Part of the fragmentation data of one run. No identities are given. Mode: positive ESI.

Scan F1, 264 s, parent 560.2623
M/Z	Abund
560.2641	100
558.2440	4
554.2596	3
524.2521	3
537.2540	3
558.1808	2
413.2679	2
150.0013	2
506.2039	2
98.9735	2
522.2289	2
244.0215	2
554.1627	2
338.2665	2
540.2258	2
408.1899	1
462.2647	1
173.1270	1

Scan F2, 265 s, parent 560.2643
M/Z	Abund
560.2614	100
337.2578	4
524.2418	4
506.2195	4
557.2498	3
525.2339	2
117.0766	2
554.2318	2
526.2205	2
415.2769	2
522.2260	2
199.1273	2
117.9991	2
211.0736	2
245.1499	2
505.2057	2

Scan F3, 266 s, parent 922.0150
M/Z	Abund
922.0211	100
560.2407	7
707.0258	3
802.0834	3
557.2339	3
841.1259	3
353.2216	3
554.2589	3
789.9890	3
677.9954	3
402.1786	3

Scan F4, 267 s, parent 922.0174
M/Z	Abund
922.0096	100
554.2397	6
462.2613	6
561.2743	6
560.2592	5
258.1125	4
164.9260	4

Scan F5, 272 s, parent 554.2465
M/Z	Abund
184.0736	100
505.1751	20
148.0011	17
536.2357	15
104.1103	14
125.0005	12
190.9479	10
520.2725	10
506.1830	9
409.1959	8
484.2711	8
523.1833	8
552.2938	7
503.2548	7
412.1973	7
377.1572	7
487.1407	7
534.3029	7

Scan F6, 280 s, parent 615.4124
M/Z	Abund
325.2518	100
343.2633	48
307.2402	48
326.2564	22
381.3144	16
281.2267	14
308.2421	13
399.3224	9
363.3019	9
344.2659	9
199.1452	8
327.2587	8
213.1644	7
283.1989	6
225.1629	6
361.2682	6
265.1955	5
215.1442	4

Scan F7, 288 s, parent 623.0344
M/Z	Abund
540.0077	100
623.0313	85
477.9896	45
558.0162	33
475.9933	23
393.9679	23
455.9868	21
413.9789	17
331.9543	15
415.9720	12
541.0139	12
289.9472	9
457.9821	7
351.9603	7
478.9886	7
287.9462	6
353.9552	6
291.9380	5

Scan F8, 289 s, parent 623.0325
M/Z	Abund
623.0315	100
540.0059	98
477.9906	44
558.0195	39
393.9687	26
455.9867	23
475.9915	23
415.9731	18
413.9767	15
331.9511	14
351.9605	12
541.0065	12
289.9413	9
329.9608	7
353.9512	6
457.9807	6
291.9376	6
478.9887	6

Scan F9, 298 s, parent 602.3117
M/Z	Abund
602.3052	100
600.2831	17
280.0250	5
414.2442	5
485.2639	4
599.2855	4
554.2261	4
354.1207	4
345.2221	4
600.1903	4
566.2727	4
586.2990	4

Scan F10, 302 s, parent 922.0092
M/Z	Abund
922.0096	100
790.0056	6
164.9128	6
142.9378	5
443.1782	5
585.0872	5
184.0771	4
230.8995	4

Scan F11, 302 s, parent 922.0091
M/Z	Abund
922.0093	100
104.1029	9
184.0774	8
789.9948	7
270.9868	6
362.8896	5
651.0020	5

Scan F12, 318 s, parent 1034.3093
M/Z	Abund
413.2622	100
414.2683	21
301.1367	14
415.2646	9
413.1478	7
414.2133	6
184.0757	4
302.1468	3
134.9949	3
406.9075	3
185.1603	3
876.8525	3

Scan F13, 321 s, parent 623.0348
M/Z	Abund
540.0074	100
623.0298	80
477.9897	41
558.0181	32
393.9688	27
475.9902	22
455.9868	22
415.9690	15
541.0108	14
331.9543	14
413.9752	12
289.9421	9
351.9606	7
269.9356	7
478.9941	6
274.9326	5
353.9541	5
333.9457	5

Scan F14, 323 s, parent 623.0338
M/Z	Abund
540.0066	100
623.0336	95
477.9873	36
558.0178	34
475.9915	23
455.9873	20
393.9724	18
415.9727	16
541.0118	14
413.9739	13
351.9580	12
331.9561	11
289.9396	7
333.9447	6
395.9652	5
287.9499	5
478.9808	5
457.9917	5

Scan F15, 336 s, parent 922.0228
M/Z	Abund
480.2694	100
135.0032	93
413.2620	64
842.9624	54
298.9604	52
203.0058	49
282.2743	45
261.0342	44

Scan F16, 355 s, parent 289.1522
M/Z	Abund
184.0713	100
104.1065	41
190.9647	29
216.9823	26
228.9731	21
172.9438	11
149.0100	10
131.0027	10
167.0177	9
154.9393	9
124.9960	9
198.9646	9
112.9842	8
185.0758	8
244.0183	7
254.9974	6
246.9967	6
162.9436	6

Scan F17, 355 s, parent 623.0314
M/Z	Abund
540.0034	100
623.0311	99
477.9890	39
558.0159	35
475.9919	26
393.9692	24
455.9843	21
413.9776	17
331.9560	13
415.9742	13
351.9613	12
457.9886	11
541.0089	10
289.9403	8
309.9502	8
269.9334	6
478.9871	6
353.9540	6

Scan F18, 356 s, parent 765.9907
M/Z	Abund
518.3182	100
459.2520	48
104.1083	43
519.3298	21
519.2977	17
496.3402	16
184.0748	16
460.2455	14
544.3293	10
459.1891	7
520.3283	5
373.2444	5
497.2590	4
460.2038	4
371.2181	4
518.1870	4
105.1052	4
497.3501	4

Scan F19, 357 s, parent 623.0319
M/Z	Abund
540.0070	100
623.0322	92
477.9893	40
558.0168	37
475.9926	24
455.9886	24
393.9719	24
413.9794	14
541.0093	12
415.9695	11
331.9521	11
351.9605	9
289.9425	9
352.9450	7
290.9279	6
457.9788	6
245.9379	6
373.9710	6

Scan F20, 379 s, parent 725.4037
M/Z	Abund
335.1240	100
413.2607	41
414.2654	16
336.1299	14
301.1387	11
184.0747	10
189.0186	6
415.2776	5
337.1437	5
413.1922	4
487.2858	4
526.2676	3
337.0901	3
546.3579	3
158.9682	3
171.0073	3
465.2271	2
373.2230	2

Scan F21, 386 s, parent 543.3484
M/Z	Abund
487.2781	100
104.1063	34
146.9822	17
341.3039	15
488.2739	10
184.0723	3
443.2541	2
240.1022	1
488.1415	1
506.3010	1
485.2487	1

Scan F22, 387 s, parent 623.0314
M/Z	Abund
540.0048	100
623.0291	96
477.9879	50
558.0154	37
393.9669	28
455.9843	23
475.9865	21
415.9729	18
331.9515	17
541.0100	17
413.9666	17
289.9406	11
184.0723	10
287.9414	8
351.9575	8
478.9822	7
291.9435	7
309.9527	7

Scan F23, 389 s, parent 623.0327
M/Z	Abund
540.0086	100
623.0330	83
558.0175	33
477.9860	33
393.9695	22
475.9988	16
455.9915	15
413.9778	15
415.9687	13
331.9506	11
184.0722	10
351.9592	9
287.9482	8
541.0087	7
457.9742	7
333.9550	6
289.9348	6
414.9588	6

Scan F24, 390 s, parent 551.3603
M/Z	Abund
184.0728	100
104.1074	20
551.3546	16
185.0776	9
461.2635	8
207.9991	8
341.3029	8
462.2673	6
258.1083	6
342.3095	6
443.2485	5
194.9996	4
125.0008	4
367.3132	3
463.2653	2
207.9667	2
104.0801	2
532.3686	2

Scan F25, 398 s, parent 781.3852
M/Z	Abund
413.2634	100
414.2637	29
391.1018	18
184.0750	16
301.1398	12
189.0168	7
392.1152	6
146.9786	4
302.1455	4
414.1617	3
415.2616	2
411.0835	2
185.0814	2
170.9976	2
508.8476	2
369.8307	2
412.1906	2
330.9950	2

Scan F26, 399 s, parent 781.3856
M/Z	Abund
413.2627	100
414.2674	33
184.0718	23
301.1386	22
391.1075	22
413.1781	8
302.1306	6
146.9844	5
392.0934	5
189.0126	4
414.1995	4
415.2604	4
134.9983	3
723.4810	3
185.0861	3
411.0855	2
391.3155	2
454.3029	2

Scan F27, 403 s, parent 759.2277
M/Z	Abund
184.0741	100
391.1080	33
392.1146	10
185.0700	4
184.0149	3
389.2629	3
125.0025	2
417.1843	2
413.2597	2
390.9584	2
365.1957	2
393.1241	2
327.2463	2
409.1214	2
516.8979	2
558.8915	2

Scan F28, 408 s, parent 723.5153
M/Z	Abund
413.2625	100
333.2397	61
184.0730	26
301.1434	20
414.2662	18
334.2412	9
415.2743	6
413.1683	6
357.2395	5
302.1284	5
367.2811	5
335.2285	4
188.9962	4
200.9439	4
185.0754	4
333.1775	3
415.2159	3
381.2525	3

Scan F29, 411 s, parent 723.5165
M/Z	Abund
413.2636	100
184.0746	57
333.2377	52
414.2683	30
301.1408	22
415.2623	15
357.2444	10
171.0063	8
454.2688	8
367.2871	7
189.0172	7
334.2466	6
413.1762	6
482.3673	6
359.2157	5
367.2380	5
384.9453	5
654.7016	5

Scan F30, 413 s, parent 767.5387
M/Z	Abund
413.2636	100
381.2365	71
184.0747	26
414.2716	20
301.1403	18
376.3180	18
382.2313	15
377.2645	13
415.2601	10
437.1897	9
377.2280	9
381.1622	8
414.2229	7
134.9998	6
171.0075	6
138.0975	6
300.8955	6
269.2420	5

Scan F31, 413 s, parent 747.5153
M/Z	Abund
357.2386	100
413.2633	65
184.0733	36
358.2381	25
414.2703	18
185.0804	8
301.1414	7
357.1778	7
414.2274	6
413.1382	6
415.2704	5
391.1854	5
135.0037	5
359.2487	5
413.1854	5
357.1364	4
146.9796	4
138.9115	4

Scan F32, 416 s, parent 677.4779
M/Z	Abund
677.4783	100
184.0737	46
270.9636	4
413.2746	4
185.0723	3
200.9590	3
184.0347	3
322.9107	3
323.1973	3
264.2588	3
104.1131	2
124.9918	2
461.2666	2
237.0077	2
311.1360	2
182.0226	2
331.0013	2

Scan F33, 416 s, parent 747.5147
M/Z	Abund
357.2403	100
413.2652	71
184.0732	49
357.2000	31
358.2447	24
414.2662	21
135.0025	21
357.1378	9
353.1717	7
414.0155	6
301.1465	6
151.1038	6
355.1849	6
355.2152	6
228.9466	6
307.9095	6
484.8353	6

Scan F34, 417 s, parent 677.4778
M/Z	Abund
677.4818	100
184.0736	51
200.9434	6
135.0049	6
185.0771	6
501.3038	6
311.2468	6
441.1779	5
331.0701	5
321.2007	4

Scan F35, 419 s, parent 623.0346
M/Z	Abund
540.0084	100
623.0306	94
477.9911	46
558.0178	36
393.9691	31
475.9936	29
455.9900	21
413.9743	17
331.9505	15
541.0050	15
351.9575	14
415.9718	13
457.9766	10
290.9287	9
311.9456	7
287.9477	7
289.9431	7
267.9370	6

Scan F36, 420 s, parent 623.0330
M/Z	Abund
623.0357	100
540.0074	99
477.9859	51
558.0184	42
455.9911	32
393.9608	25
475.9927	25
413.9766	19
415.9731	18
541.0121	18
331.9533	16
289.9408	11
351.9628	10
269.9368	9
539.9199	9
395.9600	8
457.9806	7
478.9864	7

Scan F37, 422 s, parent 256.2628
M/Z	Abund
256.2653	100
102.0930	15
100.0783	11
171.1052	8
161.1301	6
116.1148	5
137.0964	5

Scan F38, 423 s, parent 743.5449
M/Z	Abund
413.2639	100
184.0736	57
414.2640	19
200.9518	10
301.1317	9
189.0152	7
185.0529	7
413.1816	6
226.9573	6
437.2039	6
135.0028	6
302.1228	5
404.9167	5
127.0429	5
389.9948	5
120.0812	4
433.2376	4
472.8470	4

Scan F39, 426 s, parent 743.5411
M/Z	Abund
413.2639	100
414.2703	28
301.1376	13
189.0128	5
331.2139	5
415.2539	5
353.2670	4
184.0713	3
313.2033	2
416.2223	2
387.2553	2
302.1402	1
413.1164	1
433.2534	1

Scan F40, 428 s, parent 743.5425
M/Z	Abund
413.2642	100
414.2674	27
301.1362	12
184.0714	7
415.2701	5
415.2354	4
302.1412	3
353.2448	3
454.2889	2
301.0914	2
331.2178	2
387.2356	1
411.2045	1
354.2544	1
189.0213	1
413.1209	1

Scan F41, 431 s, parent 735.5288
M/Z	Abund
735.5247	100
184.0715	45
349.2061	44
343.1964	10
413.2516	10
407.2924	6
553.3660	6
135.0022	5
350.2104	4
353.2583	4
206.0566	4
402.1561	4
135.0469	4
140.0730	4
361.1947	4
121.0669	4
373.1883	4
347.2584	4

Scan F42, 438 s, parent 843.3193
M/Z	Abund
433.1512	100
434.1547	22
184.0706	16
435.1624	9
451.1702	3
184.0408	3
411.1542	2
429.2563	2
474.1790	2
474.1292	1
135.0047	1
461.1904	1
412.1677	1
452.1774	1
475.1586	1
302.9831	1
438.1881	1
453.1845	1

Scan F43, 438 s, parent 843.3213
M/Z	Abund
433.1532	100
434.1548	34
184.0723	27
433.0473	6
435.1583	6
474.1848	5
135.0031	4
437.1974	3
451.1460	3
483.2535	2
341.2963	2
431.2840	2
486.3148	2
226.9337	2
185.0771	2
200.9499	2
413.1718	2
475.1864	2

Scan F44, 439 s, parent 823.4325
M/Z	Abund
413.2645	100
433.1508	37
414.2676	26
184.0762	19
301.1435	14
434.1636	10
415.2650	8
302.1402	6
434.1075	4
434.0732	3
244.9729	3
375.2355	3
185.0732	3
134.9997	3
433.0692	3
437.1980	3
437.1732	3
413.1418	2

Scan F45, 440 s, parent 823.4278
M/Z	Abund
413.2665	100
184.0720	75
433.1513	60
414.2689	35
301.1392	17
434.1565	13
301.1168	10
135.9967	7
185.0705	7
359.1859	7
184.0344	5
413.3260	5
170.9978	5
270.9724	5
411.2717	5
134.9988	5
415.2757	5
437.1769	5

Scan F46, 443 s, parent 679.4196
M/Z	Abund
679.4225	100
184.0702	30
200.9551	10
135.0018	7
677.4652	6
184.0325	6
347.2113	5
317.0588	4
226.9178	4
216.9204	4
313.1909	4
401.2338	4
339.2344	4
355.2448	4
560.2347	4
309.1334	4
351.2081	4
677.3314	4

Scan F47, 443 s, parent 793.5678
M/Z	Abund
793.5679	100
184.0728	99
185.0764	21
186.0765	10
135.0016	5
413.2628	4
789.6461	4
124.9973	4
207.1636	3
606.5316	3
699.7663	3
403.2752	3
216.9266	3
226.9592	3
249.2240	3
354.2934	3

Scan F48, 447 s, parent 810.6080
M/Z	Abund
184.0713	100
146.9804	52
627.5233	14
751.5367	10
605.5604	9
752.4985	8
185.0732	8
626.5112	8
625.5092	8
629.4719	8
749.5045	8
606.5520	8
603.5357	7
605.5229	7
625.4419	5
752.5507	5
808.5391	5
808.5754	5

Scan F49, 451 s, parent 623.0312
M/Z	Abund
623.0347	100
540.0051	100
477.9857	47
558.0154	28
455.9864	26
393.9643	23
475.9935	22
331.9548	17
415.9712	15
413.9757	15
457.9886	11
541.0153	11
351.9599	11
290.9256	10
353.9561	9
478.9909	8
287.9469	7
395.9680	7

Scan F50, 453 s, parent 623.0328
M/Z	Abund
540.0056	100
623.0283	84
477.9911	41
558.0164	30
455.9879	25
393.9661	25
475.9880	24
331.9479	19
413.9745	17
415.9750	16
541.0107	15
351.9558	13
289.9367	12
457.9889	10
353.9507	9
391.9748	9
373.9671	8
125.9907	8

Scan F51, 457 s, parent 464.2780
M/Z	Abund
464.2769	100
327.2306	8
327.2029	4
461.1865	3
180.0517	3
340.2616	3
233.1552	3

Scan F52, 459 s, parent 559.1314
M/Z	Abund
559.1316	100
440.4183	6
223.0492	5
134.9995	5
341.2333	4
359.2503	4
191.0177	3
112.0262	3
226.0444	3
227.0442	3
286.9908	3
554.8069	2
347.2437	2

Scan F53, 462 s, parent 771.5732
M/Z	Abund
413.2645	100
414.2660	31
184.0725	17
301.1411	11
189.0161	5
415.2693	4
381.2915	3
226.9492	3
184.0359	3
302.1362	2
454.2896	2
455.3037	2
200.9515	1
170.9915	1
188.9910	1
142.9406	1
270.2347	1
392.0904	1

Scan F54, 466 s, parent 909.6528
M/Z	Abund
909.6528	100
184.0724	20
226.9530	8
158.9580	7
463.2109	6
199.0163	5
381.2889	4
135.0073	4
216.9489	4
352.9209	4
185.0728	4

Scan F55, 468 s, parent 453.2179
M/Z	Abund
327.0782	100
369.1224	53
328.0804	23
411.1745	17
370.1237	16
412.1644	7
453.2122	5
251.0476	5
413.2715	4
229.0992	3
371.0985	3
293.0913	3
153.0749	3
413.2182	3
329.0840	2
135.0023	2
326.9801	2
301.1475	2

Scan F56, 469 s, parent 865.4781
M/Z	Abund
413.2611	100
475.1999	68
184.0714	45
414.2665	32
476.1988	19
414.2163	12
301.1352	11
475.0894	10
226.9540	9
302.1447	8
134.9985	6
185.0740	6
415.2697	6
189.0149	5
302.1124	4
311.1486	4
344.9753	4
174.9425	4

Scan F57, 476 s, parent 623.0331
M/Z	Abund
540.0038	100
623.0330	86
477.9845	33
455.9865	32
413.9760	28
393.9661	27
558.0170	23
415.9702	21
475.9969	17
331.9435	16
541.0178	12
351.9615	12
353.9596	10
540.9834	9
393.9315	8
457.9867	7
494.0057	7
289.9436	7

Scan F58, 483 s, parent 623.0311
M/Z	Abund
540.0073	100
623.0300	95
477.9898	38
558.0215	38
393.9726	25
475.9995	21
413.9792	19
331.9522	17
455.9850	15
415.9710	14
351.9474	14
540.9863	11
395.9515	9
559.0297	9
329.9637	8
541.0180	8
539.9225	7
204.9746	7

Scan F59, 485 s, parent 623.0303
M/Z	Abund
623.0322	100
540.0061	94
477.9891	42
475.9965	28
393.9686	23
558.0278	17
455.9913	15
413.9745	13
541.0056	13
415.9677	12
455.9574	7
351.9542	7
478.9875	6
391.9706	6
269.9391	6
287.9500	6
352.9431	6
331.9491	6

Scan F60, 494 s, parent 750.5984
M/Z	Abund
413.2631	100
414.2667	25
301.1401	11
189.0168	3
415.2719	3
302.1436	2
454.2837	1
360.3192	1
184.0745	1
171.0072	1

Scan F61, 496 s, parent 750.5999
M/Z	Abund
413.2632	100
414.2688	24
301.1400	14
415.2765	4
189.0170	3
302.1441	3
360.3204	1
454.2946	1

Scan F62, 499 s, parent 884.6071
M/Z	Abund
884.6060	100
336.9276	5
135.0053	4
184.0765	4
200.9544	3
226.9528	3
546.8425	3
216.9243	2
437.1842	2
200.9286	2
416.8686	2
722.5558	2
420.8848	2
270.9382	2
146.9770	2
353.9162	2
755.4617	2
478.8535	2

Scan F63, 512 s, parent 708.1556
M/Z	Abund
200.9504	100
232.9088	34
184.0702	31
226.9492	27
158.9564	17
320.8485	17
190.9250	15
228.9567	15
336.9267	14
244.9811	14
394.7797	14
162.0452	12
390.8682	12
174.9538	12
298.8765	12
299.0592	12
260.9492	12
276.9416	12

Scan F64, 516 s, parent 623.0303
M/Z	Abund
540.0017	100
623.0281	79
477.9859	46
558.0205	30
475.9952	20
413.9747	19
455.9850	18
393.9672	17
415.9669	15
331.9539	14
216.9230	13
226.9514	11
349.9666	11
291.9466	10
353.9492	9
309.9556	9
541.0178	8
333.9477	7

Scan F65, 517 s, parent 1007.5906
M/Z	Abund
939.6050	100
940.5953	48
226.9506	35
939.4338	13
941.6053	12
336.9343	10
942.5876	8
200.9487	8
158.9573	7
430.9084	7
184.0838	6
216.9098	6
396.8265	6
500.3014	6
329.0211	5
270.9715	5
394.8907	5
378.9066	5

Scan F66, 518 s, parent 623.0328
M/Z	Abund
540.0065	100
623.0315	83
393.9690	43
475.9941	35
477.9809	31
455.9821	27
558.0190	26
331.9468	18
413.9709	15
226.9486	14
158.9678	14
541.0031	14
353.9468	13
216.9223	10
416.9595	10
457.9815	10
289.9415	9
391.9750	9

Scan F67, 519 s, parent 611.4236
M/Z	Abund
200.9515	100
336.9222	25
270.9756	16
226.9483	10
135.0076	6
283.2653	4
406.9518	4
413.2554	4
609.3888	4
158.9570	4
201.9599	4
136.0132	3
291.9305	3
504.1837	3
227.9490	3
226.8855	3

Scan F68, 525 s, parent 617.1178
M/Z	Abund
617.1169	100
216.9233	8
223.0513	4
200.9503	4
158.9690	4
226.9505	4
218.9217	4
284.9211	4
414.7855	3
134.9963	3
206.9078	3
207.0383	3
539.9922	3
195.0987	3
301.0592	3
273.9538	3
302.0687	3
140.0630	2

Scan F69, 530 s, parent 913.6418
M/Z	Abund
913.6412	100
200.9520	40
469.3403	32
226.9528	29
216.9230	18
336.9283	17
158.9569	14
470.3667	13
404.9222	12
378.9077	12
750.5789	11
310.9174	10
328.8976	9
135.0051	9
438.8732	9
514.9039	8
472.9038	8
420.8972	8

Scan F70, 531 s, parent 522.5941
M/Z	Abund
522.5908	100
184.8923	11
298.3548	10
216.9232	9
252.8755	8
134.9991	7
147.1234	5
184.0713	5
184.9987	5
204.0034	5
158.9376	4
481.3575	4

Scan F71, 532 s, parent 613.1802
M/Z	Abund
613.1780	100
216.9193	9
135.0041	7
158.9648	5
283.2677	5
158.9450	5
299.0453	4
313.1752	3
415.3415	3
329.2539	3
184.8747	3
270.9896	3
184.8341	3
272.9816	3

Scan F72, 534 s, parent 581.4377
M/Z	Abund
581.4348	100
135.0042	14
184.8862	8
244.9738	6
200.9472	6
242.8500	4
579.3217	4
250.8658	3
243.9488	3
579.4813	3
295.1388	3
445.3268	3

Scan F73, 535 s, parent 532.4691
M/Z	Abund
532.4612	100
200.9491	18
158.9679	12
491.3203	12
135.0024	12
336.8076	7
226.9353	7
529.4490	7
190.9277	5
167.0565	5
286.2479	4
218.0819	4
218.9073	4
216.9275	4

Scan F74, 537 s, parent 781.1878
M/Z	Abund
781.1878	100
299.0644	1
184.0686	1
355.0643	1
226.9518	1
300.0630	1

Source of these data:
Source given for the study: animalia
Mass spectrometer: maXis
Preparation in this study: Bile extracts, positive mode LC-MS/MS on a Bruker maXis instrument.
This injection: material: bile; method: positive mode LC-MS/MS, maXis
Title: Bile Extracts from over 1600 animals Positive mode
